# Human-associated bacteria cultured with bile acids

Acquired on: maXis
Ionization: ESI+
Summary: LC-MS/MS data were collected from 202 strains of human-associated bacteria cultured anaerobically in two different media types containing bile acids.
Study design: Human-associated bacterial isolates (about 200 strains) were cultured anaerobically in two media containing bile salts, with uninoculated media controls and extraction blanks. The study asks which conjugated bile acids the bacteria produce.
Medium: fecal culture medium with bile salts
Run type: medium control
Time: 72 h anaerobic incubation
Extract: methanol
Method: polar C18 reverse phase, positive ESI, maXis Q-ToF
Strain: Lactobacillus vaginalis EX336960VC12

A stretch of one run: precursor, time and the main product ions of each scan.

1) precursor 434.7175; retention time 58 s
84.0789/0.32; 86.0588/0.68; 110.0705/0.42; 112.0500/0.51; 136.0605/0.42; 143.0770/0.40; 155.0807/0.35; 156.0820/0.46; 157.0653/0.35; 171.0707/0.33; 179.1255/0.32; 188.0729/0.44; 197.1075/0.31; 200.0548/0.51; 205.0831/0.91; 244.1240/0.53; 266.1499/0.39; 268.1208/0.32; 276.0649/0.36; 285.1557/0.35; 316.1976/0.45; 337.1666/0.32; 357.1811/0.33; 361.6801/0.43; 383.8354/0.33; 416.2032/0.36; 427.2383/1.00; 432.2312/0.38

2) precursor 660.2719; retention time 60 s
85.0286/0.06; 97.0283/0.11; 115.0367/0.12; 133.0487/0.13; 136.0598/0.16; 152.0574/0.23; 190.0746/0.05; 200.1269/0.22; 210.1097/0.06; 211.0596/0.09; 218.1352/0.09; 228.1188/0.14; 242.1157/0.05; 246.1328/1.00; 247.1343/0.12; 264.1438/0.08; 265.1468/0.04; 297.1732/0.05; 318.2215/0.05; 332.1678/0.05; 340.1637/0.04; 378.0137/0.04; 378.1745/0.20; 455.1714/0.04; 466.6544/0.05; 528.2375/0.05; 596.2464/0.05; 642.2518/0.06

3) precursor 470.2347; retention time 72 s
84.0799/0.37; 90.0555/0.76; 112.0507/0.72; 129.1029/0.49; 130.1062/0.41; 141.0992/0.60; 147.0728/0.53; 152.0531/0.47; 164.0737/0.35; 171.0731/0.50; 187.1075/0.88; 212.0659/0.38; 214.1292/0.51; 223.1157/0.37; 226.1187/1.00; 240.1426/0.47; 240.9969/0.39; 252.1439/0.39; 256.0101/0.37; 299.1530/0.49; 315.1670/0.80; 326.8137/0.35; 361.6804/0.50; 390.2048/0.38; 426.6981/0.46; 427.2380/0.37; 464.7788/0.37; 467.2299/0.36

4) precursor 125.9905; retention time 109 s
78.0408/0.15; 84.0131/0.09; 84.9592/1.00; 85.9157/0.05; 88.9336/0.10; 97.9307/0.07; 106.0677/0.09; 109.0260/0.12; 112.0364/0.09

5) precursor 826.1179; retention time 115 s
115.0297/0.02; 146.0593/0.09; 159.0912/0.05; 188.0694/0.39; 205.0963/0.25; 206.0996/0.02; 280.1211/0.05; 312.1382/0.02; 390.3715/0.03; 406.0572/0.03; 410.9999/0.03; 418.6709/0.03; 468.0847/0.02; 486.5928/0.03; 500.5693/0.03; 527.5337/0.03; 540.0007/0.05; 555.0435/0.03; 593.5303/0.03; 602.4256/0.03; 605.4946/0.03; 622.0279/1.00; 623.0345/0.21; 626.8770/0.03; 660.4001/0.04; 690.2056/0.03; 714.0285/0.02; 730.3969/0.03

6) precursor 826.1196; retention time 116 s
144.0786/0.03; 146.0573/0.03; 152.0630/0.03; 188.0708/0.30; 205.0966/0.12; 540.0084/0.03; 622.0297/1.00; 623.0319/0.11; 624.0454/0.03

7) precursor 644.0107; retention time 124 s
127.0855/0.11; 135.0327/0.14; 152.0545/0.12; 189.0885/0.10; 194.1031/0.12; 213.0873/0.11; 248.1155/0.11; 286.9876/0.14; 315.9079/0.14; 329.9891/0.11; 337.0601/0.10; 351.7921/0.11; 360.9815/0.15; 384.9314/0.14; 393.9571/0.15; 396.3821/0.12; 442.1357/0.15; 442.9530/0.10; 499.7026/0.15; 506.4624/0.10; 509.2051/0.10; 528.1489/0.11; 542.8892/0.10; 552.5642/0.10; 568.2181/0.10; 600.0900/0.10; 624.8753/0.11; 644.0085/1.00

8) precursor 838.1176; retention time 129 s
229.0721/0.09; 409.9211/0.11; 436.1646/0.08; 470.2101/0.12; 488.9445/0.10; 529.4919/0.07; 546.9715/0.11; 555.6331/0.11; 594.2875/0.08; 594.3113/0.10; 596.9503/0.08; 598.4119/0.11; 609.9925/0.08; 611.9491/0.11; 617.2536/0.07; 644.0098/1.00; 645.0178/0.09; 646.0182/0.08; 680.9793/0.08; 685.8866/0.09; 687.6814/0.09; 749.3452/0.13; 769.3698/0.09; 789.3696/0.09; 793.1122/0.09; 796.3450/0.11; 822.2227/0.10; 836.4432/0.08

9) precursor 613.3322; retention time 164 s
86.0976/0.23; 103.0517/0.12; 110.0692/0.09; 112.0844/0.11; 120.0809/1.00; 121.0836/0.16; 129.1022/0.25; 141.1019/0.11; 169.0986/0.39; 189.0840/0.09; 199.1096/0.11; 201.1252/0.20; 217.1339/0.33; 219.1482/0.78; 220.1569/0.12; 227.1049/0.33; 228.1072/0.11; 247.1439/0.65; 256.1335/0.10; 326.1665/0.21; 327.0746/0.14; 423.2328/0.10; 443.2339/0.11; 512.2561/0.10; 543.3129/0.11; 556.2695/0.10; 568.2906/0.11; 611.3514/0.10

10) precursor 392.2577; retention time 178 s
84.0804/0.41; 86.0915/0.11; 120.0795/1.00; 121.0891/0.11; 123.1146/0.11; 127.0832/0.11; 130.0634/0.12; 136.0798/0.13; 164.0696/0.09; 187.0219/0.11; 188.0717/0.12; 197.0110/0.10; 199.1789/0.18; 200.0236/0.10; 200.9977/0.12; 206.1191/0.11; 212.8560/0.15; 217.0935/0.14; 250.1647/0.09; 266.8661/0.10; 273.8965/0.12; 290.9797/0.12; 298.9508/0.09; 298.9863/0.12; 302.1627/0.13; 349.1155/0.11; 349.1480/0.11; 380.2604/0.11

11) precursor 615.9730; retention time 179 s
85.0299/0.45; 158.1428/0.42; 205.0940/0.67; 212.9747/0.52; 221.0918/0.46; 276.1300/0.39; 284.2027/0.38; 303.0894/1.00; 343.1537/0.38; 350.0003/0.47; 386.1055/0.40; 386.8317/0.43; 389.2234/0.40; 391.2306/0.43; 395.2185/0.38; 399.1887/0.47; 416.1649/0.37; 426.1645/0.37; 435.8615/0.40; 458.2684/0.38; 506.5837/0.41; 514.4509/0.41; 515.1938/0.39; 524.2166/0.53; 562.5436/0.47; 585.8516/0.40; 592.2725/0.37; 600.6485/0.38

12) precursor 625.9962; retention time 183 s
540.0071/0.03; 541.0074/0.08; 558.0110/0.02; 622.0300/0.22; 623.0314/1.00; 624.0369/0.15

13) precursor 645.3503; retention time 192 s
102.0552/0.64; 120.0807/0.97; 127.0834/0.70; 139.0641/0.62; 188.1418/0.64; 209.1240/0.61; 211.1560/0.83; 232.0917/0.67; 260.1996/0.68; 263.1380/0.77; 266.1076/0.65; 285.1491/0.65; 298.2173/0.83; 347.1539/0.81; 396.9100/0.75; 429.2986/0.65; 432.1458/1.00; 432.2453/0.64; 469.2458/0.68; 471.2334/0.64; 508.8642/1.00; 518.5364/0.65; 519.7495/0.62; 531.3152/0.71; 532.2866/0.70; 555.3082/0.62; 557.1494/0.59; 572.3392/0.81

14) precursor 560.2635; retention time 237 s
83.0605/0.03; 86.0986/0.03; 87.0987/0.04; 161.1021/0.03; 166.0832/0.03; 178.0632/0.04; 184.9986/0.03; 213.0630/0.03; 240.0954/0.03; 336.8653/0.02; 337.2627/0.05; 353.0720/0.03; 365.2196/0.02; 367.7099/0.03; 409.2787/0.03; 446.7108/0.02; 491.1180/0.02; 496.2899/0.03; 516.1995/0.03; 516.2274/0.03; 521.2288/0.03; 533.9729/0.03; 557.2374/0.04; 557.7769/0.03; 558.1106/0.03; 558.2423/0.03; 558.2947/0.03; 560.2617/1.00

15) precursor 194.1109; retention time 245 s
78.9864/0.07; 79.0515/0.05; 84.9588/0.14; 85.9453/0.06; 90.9031/0.06; 93.0718/0.09; 97.0628/0.06; 98.9836/0.08; 99.0011/0.10; 105.0707/0.07; 106.0738/0.07; 107.0486/0.73; 118.9085/0.07; 123.0878/0.07; 133.0636/0.06; 133.1024/0.08; 135.0439/1.00; 136.0461/0.08; 148.1151/0.06; 150.9735/0.11; 154.9378/0.07; 162.0525/0.05; 167.1391/0.05; 178.1197/0.06; 185.0384/0.06

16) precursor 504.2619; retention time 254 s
97.9913/0.05; 191.0920/0.06; 227.0759/0.04; 227.1130/0.04; 265.1261/0.05; 280.8869/0.06; 285.0860/0.04; 287.1508/0.06; 312.1816/0.05; 346.8526/0.06; 347.8140/0.06; 349.0377/0.09; 361.8067/0.08; 400.8754/0.05; 403.2005/0.05; 419.0739/0.06; 432.8413/0.08; 446.2161/0.07; 460.2669/0.05; 463.5501/0.05; 468.2422/0.08; 486.2466/0.08; 487.2487/0.09; 502.3634/0.04; 504.2639/1.00

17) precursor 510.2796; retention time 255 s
126.0282/0.04; 127.0065/0.08; 128.9527/0.07; 156.0742/0.05; 173.1322/0.07; 177.1063/0.06; 204.0228/0.06; 210.1073/0.05; 220.9275/0.08; 232.1297/0.05; 275.1590/0.06; 286.9702/0.06; 291.2024/0.07; 292.9824/0.08; 305.1047/0.08; 338.9493/0.08; 345.8309/0.10; 364.8497/0.05; 383.1121/0.04; 424.1743/0.05; 429.0749/0.06; 434.2666/0.03; 454.2295/0.03; 456.2409/0.10; 474.2556/0.06; 508.2420/0.06; 510.2812/1.00

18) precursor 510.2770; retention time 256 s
80.9449/0.51; 84.0802/0.64; 86.0953/0.53; 119.0860/0.49; 136.0735/1.00; 178.1070/0.54; 182.0817/0.57; 188.9241/0.53; 221.0617/0.97; 243.0100/0.53; 251.1298/0.47; 255.2040/0.54; 266.8763/0.45; 267.1190/0.59; 279.9997/0.77; 294.8839/0.46; 322.8953/0.54; 348.8529/0.53; 354.2620/0.45; 410.4175/0.68; 412.6890/0.73; 436.2738/0.47; 451.2480/0.50; 463.2547/0.64; 472.2592/0.50; 474.2524/0.58; 476.3285/0.57; 499.2305/0.47

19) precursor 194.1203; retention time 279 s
78.0388/0.07; 103.0547/0.05; 107.0484/0.67; 113.9383/0.07; 118.9431/0.06; 118.9566/0.09; 131.0011/0.08; 135.0434/1.00; 154.9462/0.11

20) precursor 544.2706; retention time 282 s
84.0811/0.06; 84.9616/0.07; 110.0741/0.11; 182.1163/0.08; 204.9878/0.06; 229.0053/0.09; 242.9419/0.06; 246.9228/0.07; 264.9058/0.08; 271.0459/0.07; 287.0301/0.06; 294.8838/0.06; 295.1980/0.06; 296.8961/0.06; 311.1752/0.07; 326.9333/0.09; 339.0864/0.08; 389.0261/0.08; 396.8580/0.04; 398.2220/0.11; 406.9095/0.07; 408.8167/0.10; 408.8977/0.07; 441.2086/0.06; 452.0599/0.07; 524.2304/0.09; 540.2481/0.07; 544.2650/1.00

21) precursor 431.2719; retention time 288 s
90.9747/0.06; 97.0638/0.07; 181.0829/0.07; 183.1221/0.11; 200.9185/0.09; 260.9751/0.05; 267.0074/0.05; 269.8471/0.05; 280.8991/0.07; 310.1493/0.11; 314.8654/0.10; 331.1563/0.07; 339.2389/0.06; 344.9017/0.05; 346.9741/0.08; 352.9683/0.07; 357.0877/0.05; 367.0614/0.13; 384.9888/0.08; 396.0493/0.06; 414.8975/0.05; 429.2510/0.17; 429.2739/0.13; 431.2763/1.00

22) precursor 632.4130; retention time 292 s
147.1178/0.02; 213.1620/0.03; 241.1974/0.02; 245.1521/0.02; 337.2532/0.04; 355.2637/1.00; 356.2671/0.24; 357.2726/0.03; 373.2729/0.18; 374.2757/0.05; 410.7602/0.02; 429.2299/0.04; 431.2767/0.19; 432.2839/0.03; 447.2404/0.18; 448.2405/0.05; 465.2548/0.25; 466.2550/0.07; 467.2555/0.02; 483.2656/0.06

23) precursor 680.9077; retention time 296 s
120.0797/0.05; 231.1635/0.06; 259.1671/0.05; 337.2536/0.05; 355.2624/1.00; 356.2668/0.30; 373.2725/0.41; 374.2734/0.11; 401.2535/0.04; 410.7704/0.04; 411.2639/0.05; 428.2723/0.12; 430.2306/0.04; 431.2739/0.05; 437.2611/0.05; 438.2381/0.04; 447.2441/0.11; 465.2503/0.09; 466.2589/0.07; 605.4128/0.06; 605.9094/0.03; 623.4182/0.05; 632.3508/0.03; 632.4056/0.03; 633.4185/0.05; 639.1647/0.04; 651.3829/0.05; 651.8299/0.03

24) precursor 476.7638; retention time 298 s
107.0845/0.11; 171.1219/0.07; 173.1332/0.06; 213.1589/0.09; 245.1520/0.15; 255.2103/0.06; 262.1091/0.06; 276.1519/0.06; 292.1976/0.08; 297.1171/0.06; 337.2520/0.16; 355.2637/1.00; 356.2654/0.30; 373.2638/0.09; 420.1887/0.07; 431.2623/0.08; 433.2221/0.08; 435.2689/0.06; 447.2384/0.46; 448.2491/0.11; 450.2375/0.06; 454.2642/0.06; 456.2406/0.10; 456.7431/0.06; 465.2515/0.92; 466.2579/0.09; 466.4212/0.07; 467.2479/0.06

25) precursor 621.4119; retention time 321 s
125.9930/0.06; 204.9728/0.05; 246.9189/0.04; 269.9352/0.06; 274.9370/0.05; 287.9456/0.07; 289.9452/0.09; 290.9313/0.04; 291.9368/0.04; 331.9514/0.12; 351.9580/0.11; 352.9499/0.04; 353.9517/0.05; 371.9688/0.05; 373.9664/0.08; 393.9698/0.19; 395.9627/0.04; 411.9745/0.04; 413.9768/0.16; 415.9731/0.21; 455.9852/0.23; 457.9879/0.07; 475.9910/0.19; 477.9893/0.38; 495.9999/0.05; 540.0062/1.00; 541.0113/0.14; 558.0169/0.31

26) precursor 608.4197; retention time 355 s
147.1149/0.03; 161.1322/0.03; 167.1047/0.03; 221.1532/0.02; 243.2107/0.05; 247.1687/0.03; 261.1833/0.04; 275.2010/0.05; 339.2645/0.05; 340.2702/0.03; 357.2790/1.00; 358.2827/0.26; 359.2840/0.04; 394.7686/0.04; 403.2708/0.03; 412.2686/0.04; 412.7748/0.03; 413.2732/0.03; 431.2467/0.14; 432.2487/0.03; 449.2564/0.22; 450.2613/0.05; 467.2681/0.14; 468.2705/0.04

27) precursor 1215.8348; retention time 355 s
431.2545/0.04; 437.2635/0.15; 438.2679/0.02; 627.3884/0.03; 823.5389/1.00; 824.5441/0.53; 825.5450/0.16; 826.5516/0.03; 827.5375/0.03; 829.5577/0.26; 830.5670/0.05

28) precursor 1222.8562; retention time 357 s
437.2627/0.55; 438.2671/0.10; 824.5490/0.04; 825.5460/0.07; 826.5494/0.03; 827.5420/0.04; 828.5347/0.02; 829.5566/1.00; 830.5576/0.51; 831.5629/0.14

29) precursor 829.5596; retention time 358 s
184.0746/0.05; 357.2781/0.03; 358.2831/0.02; 415.2816/0.12; 416.2855/0.07; 434.3007/0.03; 437.1928/0.37; 437.2640/1.00; 438.1976/0.08; 438.2621/0.27; 439.2689/0.05; 757.5212/0.04; 829.5545/0.04

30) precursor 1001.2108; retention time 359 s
84.0457/0.03; 357.2787/0.17; 358.2797/0.04; 412.2719/0.03; 590.9273/0.02; 599.4200/0.08; 599.9266/0.03; 608.4207/1.00; 608.9222/0.74; 609.4233/0.36; 609.9244/0.17; 611.4254/0.05; 785.6017/0.03; 787.5187/0.04; 805.0577/0.02; 823.5402/0.11; 824.5380/0.09; 825.5528/0.02; 885.4570/0.02

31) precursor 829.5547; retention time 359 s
184.0724/0.06; 357.2835/0.03; 415.2831/0.12; 433.2555/0.02; 433.3018/0.03; 435.2177/0.02; 437.1933/0.35; 437.2619/1.00; 438.1977/0.09; 438.2668/0.30; 439.2702/0.10; 627.3849/0.02; 757.5104/0.05; 825.5652/0.03; 829.5528/0.07

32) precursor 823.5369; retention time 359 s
93.0703/0.06; 184.0760/0.10; 357.2664/0.09; 415.2818/0.24; 416.2882/0.17; 419.3242/0.06; 431.2548/0.52; 432.2358/0.12; 433.2573/0.09; 435.2429/0.06; 437.1950/0.16; 437.2689/0.70; 438.1968/0.07; 441.2622/0.07; 449.2585/0.54; 450.2570/0.12; 455.2931/0.06; 467.2639/0.43; 485.2831/0.07; 527.3120/0.09; 563.2471/0.08; 600.8849/0.10; 609.3897/0.06; 618.5724/0.06; 618.8881/0.12; 627.3936/0.17; 627.8925/0.16; 823.5372/1.00

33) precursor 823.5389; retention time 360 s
179.1099/0.06; 184.0775/0.06; 208.1221/0.05; 282.2783/0.06; 332.2026/0.04; 413.2473/0.06; 416.3257/0.07; 427.2442/0.05; 430.9754/0.04; 431.2459/0.34; 432.2667/0.11; 437.2046/0.07; 437.2639/0.77; 449.2587/0.58; 450.2559/0.08; 455.2831/0.09; 467.2642/0.33; 468.2789/0.09; 471.2436/0.04; 485.2735/0.04; 591.3786/0.04; 592.8787/0.08; 609.8808/0.05; 619.9045/0.07; 624.1758/0.10; 627.3989/0.08; 690.3199/0.05; 823.5449/1.00

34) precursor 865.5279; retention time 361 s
80.9427/0.12; 82.9433/0.20; 128.9534/0.08; 184.0697/0.09; 266.1492/0.07; 294.2365/0.10; 350.1995/0.08; 357.2826/0.12; 362.6641/0.09; 422.2632/0.16; 424.2736/0.08; 437.2689/0.22; 438.2792/0.18; 473.2405/1.00; 474.2401/0.28; 475.2422/0.81; 475.7829/0.09; 476.2310/0.09; 476.2845/0.10; 496.2845/0.09; 498.2743/0.09; 580.8899/0.08; 581.3307/0.09; 735.3469/0.13; 747.3480/0.11; 773.4904/0.12; 778.0311/0.09; 826.5405/0.14

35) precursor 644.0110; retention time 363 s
161.0239/0.09; 249.0876/0.09; 253.1509/0.07; 266.9004/0.13; 284.1895/0.07; 304.9085/0.10; 355.2577/0.08; 358.2894/0.07; 393.8759/0.08; 429.1585/0.09; 437.2629/1.00; 438.2596/0.16; 468.2996/0.10; 477.2456/0.10; 490.2489/0.07; 491.2590/0.07; 502.2653/0.07; 505.2563/0.17; 506.2469/0.08; 530.1950/0.11; 539.2152/0.08; 567.1333/0.08; 568.2405/0.07; 573.2409/0.12; 588.1763/0.08; 599.1600/0.10; 641.3281/0.07; 644.0111/0.13

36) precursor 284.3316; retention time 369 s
145.1073/0.12; 166.9564/0.10; 177.0574/0.05; 184.8826/0.05; 191.1819/0.08; 214.8912/0.08; 231.9003/0.15; 284.3289/1.00

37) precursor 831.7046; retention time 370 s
86.0941/0.13; 90.9758/0.07; 125.1283/0.08; 146.9803/0.05; 177.0177/0.05; 184.0738/1.00; 185.0779/0.07; 226.9532/0.12; 251.1804/0.06; 264.2746/0.06; 350.1393/0.05; 353.9270/0.06; 420.8547/0.06; 424.1457/0.05; 432.8722/0.06; 438.2638/0.06; 484.3326/0.07; 496.8297/0.08; 523.2249/0.06; 546.2612/0.06; 568.7624/0.05; 570.1441/0.07; 582.7825/0.05; 637.9866/0.06; 641.8749/0.06; 693.1487/0.08; 709.8988/0.07; 806.4603/0.05

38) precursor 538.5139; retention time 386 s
94.0731/0.03; 105.0634/0.03; 120.0798/0.03; 135.1127/0.04; 140.0665/0.03; 140.9576/0.04; 158.9651/0.04; 185.8605/0.04; 200.9506/0.25; 201.9501/0.03; 226.9536/0.03; 252.2663/0.11; 253.2723/0.05; 256.2589/0.03; 264.2677/1.00; 264.9344/0.03; 265.2682/0.15; 266.2904/0.03; 267.0362/0.03; 282.2778/0.11; 283.2793/0.06; 296.8984/0.03; 311.0627/0.03; 315.1911/0.06; 397.3764/0.03; 532.7150/0.03; 536.3391/0.03; 536.4985/0.04

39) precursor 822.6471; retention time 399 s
124.9971/0.06; 126.0050/0.04; 158.9639/0.08; 164.0124/0.04; 184.0719/1.00; 185.0741/0.14; 200.9537/0.05; 221.1208/0.04; 226.9489/0.09; 305.9727/0.04; 348.9151/0.04; 352.9078/0.04; 404.9117/0.04; 527.4045/0.04; 560.5179/0.03; 573.4818/0.05; 600.6053/0.04; 604.8550/0.03; 640.6095/0.09; 642.5768/0.08; 643.5917/0.06; 692.8475/0.05; 764.5817/0.07; 765.5872/0.04; 766.5779/0.10; 766.6104/0.12; 767.5784/0.06; 822.6417/0.41

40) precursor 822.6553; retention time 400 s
86.0952/0.07; 90.9758/0.04; 98.9808/0.05; 105.0695/0.03; 148.0328/0.04; 184.0723/1.00; 184.8887/0.04; 185.0765/0.12; 186.0767/0.04; 200.9502/0.04; 226.9492/0.14; 232.9077/0.03; 238.9364/0.03; 264.2699/0.05; 283.2640/0.04; 348.9112/0.03; 394.3850/0.03; 420.8948/0.04; 473.2758/0.03; 573.2377/0.04; 592.8594/0.03; 616.5918/0.05; 640.5896/0.08; 642.5801/0.10; 766.5707/0.14; 767.5682/0.05; 801.6291/0.03; 822.6430/0.44

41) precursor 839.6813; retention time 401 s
86.0996/0.17; 146.9815/0.35; 158.9623/0.17; 184.0756/1.00; 185.0739/0.18; 216.9191/0.09; 226.9507/0.68; 332.2351/0.10; 362.9303/0.19; 388.8460/0.12; 430.9037/0.13; 513.0875/0.11; 634.5936/0.10; 652.6150/0.12; 654.6091/0.54; 655.6205/0.15; 656.6047/0.25; 657.6011/0.36; 658.6068/0.17; 659.6036/0.12; 777.5747/0.12; 778.6145/0.69; 779.5297/0.11; 779.6258/0.13; 780.5916/0.97; 781.5919/0.14; 785.5052/0.11; 837.6911/0.18

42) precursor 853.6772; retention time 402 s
87.0997/0.08; 120.9690/0.10; 128.9556/0.13; 146.9798/0.11; 158.9648/0.07; 184.0747/0.23; 200.9506/0.11; 242.9308/0.08; 310.9255/0.10; 327.1037/0.09; 378.9121/0.18; 446.9131/0.14; 514.8945/0.19; 626.8486/0.11; 630.6168/0.16; 651.8709/0.09; 669.6227/0.09; 670.6075/0.72; 671.6229/0.30; 672.6153/0.11; 791.6151/0.12; 794.6036/1.00; 795.6101/0.55; 796.6195/0.17; 798.6061/0.08; 850.6697/0.11; 851.6040/0.07; 853.6847/0.51

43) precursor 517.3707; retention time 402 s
84.0820/0.06; 128.9545/0.05; 154.9740/0.06; 158.0269/0.06; 210.0903/0.10; 216.0733/0.04; 252.8728/0.11; 264.2650/0.15; 282.2790/0.04; 284.8053/0.06; 299.0592/0.06; 337.9685/0.07; 343.2170/0.04; 345.1162/0.04; 462.3366/0.04; 478.9200/0.04; 515.3390/0.03; 517.3669/1.00

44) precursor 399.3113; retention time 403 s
83.0838/0.09; 109.1010/0.07; 128.9544/0.11; 143.0840/0.05; 144.0131/0.11; 145.0977/0.10; 184.0738/0.07; 256.2620/0.06; 264.2489/0.08; 264.2731/0.06; 315.1751/0.08; 397.2981/0.09; 399.3075/1.00

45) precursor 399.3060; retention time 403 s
95.0827/0.05; 99.0554/0.06; 147.0833/0.06; 157.0660/0.06; 184.0727/0.10; 200.9500/0.05; 213.0517/0.07; 287.1271/0.05; 312.2993/0.03; 399.3076/1.00

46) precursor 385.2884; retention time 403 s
184.0684/0.08; 184.8895/0.12; 264.2702/0.06; 317.2153/0.09; 353.2651/0.07; 383.2840/0.09; 385.2910/1.00

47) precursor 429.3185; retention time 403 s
90.9771/0.61; 121.0295/0.10; 156.9840/0.11; 158.9619/0.42; 160.0005/0.08; 226.9536/0.17; 227.9505/0.06; 244.8655/0.10; 316.1378/0.05; 316.9783/0.04; 317.1765/0.09; 363.2888/0.17; 367.0708/0.06; 387.2783/0.08; 409.3109/0.11; 412.8900/0.04; 427.2191/0.09; 427.3527/0.09; 427.4704/0.07; 429.3181/1.00

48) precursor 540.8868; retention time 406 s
90.9772/0.06; 180.0938/0.06; 184.8854/0.06; 200.9117/0.06; 200.9519/1.00; 202.9587/0.06; 226.8825/0.06; 227.1096/0.06; 227.9526/0.05; 236.2382/0.06; 252.2642/0.06; 256.2650/0.17; 257.2677/0.06; 263.9088/0.09; 264.2663/0.62; 265.2747/0.06; 282.2744/0.14; 283.2816/0.11; 284.2908/0.10; 294.8734/0.06; 300.0582/0.06; 311.2881/0.08; 336.9807/0.06; 406.7532/0.07; 471.2832/0.06; 503.5059/0.06; 537.6298/0.06; 539.3553/0.06

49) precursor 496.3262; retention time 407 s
85.0974/0.08; 90.9745/0.39; 105.0678/0.09; 121.0959/0.11; 158.9628/1.00; 171.0723/0.12; 207.0552/0.10; 221.9178/0.05; 226.8784/0.10; 226.9505/0.57; 243.9474/0.07; 244.1655/0.07; 253.8729/0.09; 277.1810/0.11; 291.9149/0.15; 294.8675/0.06; 301.2071/0.09; 310.9254/0.10; 342.8711/0.07; 349.1600/0.08; 357.1500/0.12; 364.9778/0.07; 383.9467/0.08; 493.2301/0.18; 493.3185/0.09; 494.2253/0.08; 494.3311/0.06; 496.3280/0.67

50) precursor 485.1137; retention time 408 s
101.0611/0.20; 158.9697/0.24; 168.9847/0.20; 183.0512/0.16; 184.0726/0.12; 184.8884/0.17; 212.2311/0.13; 218.1177/0.12; 228.2329/0.18; 282.0851/0.26; 282.2499/0.26; 284.8234/0.19; 328.1164/0.21; 343.1813/0.18; 346.3052/0.17; 347.2215/0.24; 383.2069/0.16; 392.1216/0.22; 404.9910/0.11; 419.2266/0.23; 482.2686/0.13; 483.3010/0.14; 485.1094/1.00

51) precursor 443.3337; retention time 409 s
83.0599/0.05; 90.9735/0.07; 149.0557/0.06; 180.1388/0.07; 184.8954/0.08; 198.9472/0.07; 225.0524/0.07; 242.0138/0.05; 251.8362/0.11; 302.8616/0.06; 308.2947/0.06; 359.0185/0.04; 373.2781/0.10; 377.1128/0.06; 378.2420/0.07; 399.2598/0.11; 401.1485/0.06; 440.7805/0.05; 441.2876/0.05; 443.3352/1.00
